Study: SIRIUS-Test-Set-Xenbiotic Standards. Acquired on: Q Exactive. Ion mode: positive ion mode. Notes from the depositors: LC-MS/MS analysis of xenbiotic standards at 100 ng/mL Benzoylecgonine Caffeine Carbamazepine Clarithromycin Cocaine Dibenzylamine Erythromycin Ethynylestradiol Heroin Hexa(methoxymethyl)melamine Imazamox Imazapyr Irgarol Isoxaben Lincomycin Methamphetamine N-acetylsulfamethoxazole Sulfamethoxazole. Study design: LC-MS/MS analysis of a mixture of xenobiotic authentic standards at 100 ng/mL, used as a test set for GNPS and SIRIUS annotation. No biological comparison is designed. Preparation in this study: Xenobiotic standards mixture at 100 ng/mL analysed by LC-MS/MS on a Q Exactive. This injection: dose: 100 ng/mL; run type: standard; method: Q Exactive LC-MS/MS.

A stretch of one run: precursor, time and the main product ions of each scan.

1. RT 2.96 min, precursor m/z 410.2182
126.1279; 100
127.1313; 74
128.1348; 6
360.2211; 7
362.2249; 2
392.2115; 3
410.2227; 35

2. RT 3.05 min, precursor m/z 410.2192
126.1279; 100
127.1314; 78
128.1349; 6
360.2207; 8
362.2257; 3
392.2116; 3
410.2225; 40

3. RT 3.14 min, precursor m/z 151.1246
91.0546; 48
92.0579; 100
119.0856; 6
120.0889; 40

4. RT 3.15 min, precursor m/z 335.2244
91.0547; 34
119.0857; 32
150.1278; 100

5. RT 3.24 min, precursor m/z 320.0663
84.9603; 100
102.9707; 15
120.9812; 6
279.0399; 6
297.0506; 49
315.0610; 12
320.0676; 2

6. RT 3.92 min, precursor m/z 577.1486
175.1232; 2
200.1187; 4
248.0129; 3
290.0591; 6
394.0936; 3
403.0539; 7
404.0673; 21
405.0760; 3
418.1207; 3
428.1043; 17
429.1110; 2
431.0913; 3
446.1153; 39
447.1223; 18
461.1754; 4
471.1588; 7
489.1698; 100
577.1473; 2

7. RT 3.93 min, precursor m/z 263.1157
86.0969; 13
87.1002; 8
148.0491; 3
149.0346; 12
149.0535; 3
150.0382; 12
173.1071; 2
174.0661; 2
174.1108; 10
175.0700; 5
200.0900; 12
202.0609; 9
203.0644; 28
217.0970; 12
217.1166; 9
218.1004; 100
220.0714; 17
221.0748; 53
234.1233; 3
235.1268; 44
245.1111; 3

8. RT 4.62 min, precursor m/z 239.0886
91.0547; 100
106.0655; 4
181.1011; 10
198.1277; 51
239.0889; 15

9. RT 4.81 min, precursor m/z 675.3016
86.0970; 2
193.0610; 3
217.1335; 2
246.0871; 4
260.1392; 3
261.1232; 11
264.0977; 8
278.1497; 5
306.1445; 100
370.1647; 55

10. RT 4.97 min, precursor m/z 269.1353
163.0727; 87
177.0885; 100
207.0990; 13
269.1367; 6

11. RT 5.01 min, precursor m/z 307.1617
82.0657; 13
83.0690; 8
91.0546; 2
105.0339; 4
106.0373; 4
107.0399; 2
108.0812; 3
109.0845; 3
119.0491; 1
120.0528; 2
123.0999; 1
150.0914; 3
151.0948; 5
152.0976; 3
153.0996; 1
182.1176; 26
183.1211; 52
184.1234; 47
185.1258; 43
262.1270; 3
265.1006; 2
307.1633; 100

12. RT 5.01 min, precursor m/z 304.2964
82.0657; 14
105.0338; 6
108.0811; 4
119.0493; 3
122.0966; 2
150.0913; 7
182.1175; 100

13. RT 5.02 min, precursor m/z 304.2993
82.0657; 14
105.0338; 7
108.0811; 4
119.0493; 3
122.0966; 2
150.0913; 7
182.1175; 100

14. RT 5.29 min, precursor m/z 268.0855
90.9771; 5
171.0332; 8
189.0438; 5
209.0490; 7
227.0589; 54
245.0696; 100
263.0802; 34
268.0871; 3

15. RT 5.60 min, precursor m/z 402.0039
127.0671; 4
140.0356; 5
185.2376; 4
260.0203; 25
276.0612; 4
305.9720; 100
309.6615; 5
318.0513; 29
323.9823; 56
374.0077; 5
402.0045; 79

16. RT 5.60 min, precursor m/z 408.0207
158.0588; 2
180.0395; 61
193.8675; 3
215.0239; 2
219.1287; 2
244.0016; 51
248.8056; 2
280.1683; 2
340.0339; 100

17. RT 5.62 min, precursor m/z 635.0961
91.9495; 3
180.0398; 44
244.0014; 38
291.7627; 3
340.0337; 100
534.0844; 3

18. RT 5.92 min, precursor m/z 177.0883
85.1124; 5
96.0563; 14
128.9506; 27
135.9452; 8
146.9615; 10
149.0232; 30
153.9561; 9
177.0885; 100

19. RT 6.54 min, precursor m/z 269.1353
95.0550; 6
109.9057; 5
163.0728; 92
177.0885; 100
207.0988; 11
233.1163; 19
269.1358; 7

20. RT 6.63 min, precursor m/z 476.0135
76.9715; 2
99.9874; 100
117.9978; 79
136.0082; 12
141.0135; 6
406.9666; 3
411.9710; 9
429.9818; 26

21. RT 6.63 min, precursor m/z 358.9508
177.0883; 100
207.0990; 27
358.9495; 11

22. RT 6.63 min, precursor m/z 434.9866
91.9480; 5
99.9875; 100
117.9979; 91
136.0080; 17
141.0143; 4
406.9648; 3
429.9830; 8

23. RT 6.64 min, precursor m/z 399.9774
337.1588; 14
338.1620; 100
358.9512; 51

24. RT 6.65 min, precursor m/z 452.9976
91.9518; 4
99.9875; 100
117.9978; 91
129.0611; 4
132.0041; 4
136.0087; 18
141.0145; 4
150.0147; 7
201.0007; 4
411.9718; 8
429.9844; 21

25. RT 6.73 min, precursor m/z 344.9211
163.0727; 45
177.0884; 100
207.0989; 35
239.1252; 6
253.1409; 3
269.1349; 2

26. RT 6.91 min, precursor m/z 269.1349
97.1156; 3
163.0726; 100
177.0884; 100
186.1778; 4
195.0998; 13
199.0021; 4
207.0994; 15
230.1793; 4
233.1528; 5
238.1061; 22

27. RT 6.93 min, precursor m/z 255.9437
84.9603; 11
147.0331; 10
156.0388; 100
158.9283; 9
165.0441; 99
176.9386; 5
186.9229; 4
192.0808; 57
193.0884; 15
194.0965; 60
204.9335; 7
214.9178; 5
219.0915; 11
220.0755; 8
232.9284; 17
250.0535; 10
250.9389; 5

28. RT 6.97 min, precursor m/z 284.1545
96.0561; 2
177.0884; 62
178.0922; 100
207.0991; 5
208.1024; 12
254.1439; 3

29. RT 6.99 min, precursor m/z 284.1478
177.0884; 65
178.0920; 100
207.0990; 5
208.1023; 12
254.1436; 3

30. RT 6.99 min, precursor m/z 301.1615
163.0727; 95
165.0884; 2
177.0884; 99
195.0993; 3
207.0989; 39
225.1100; 3
236.9216; 3
239.1250; 9
259.0843; 14
260.0875; 100
269.1366; 3
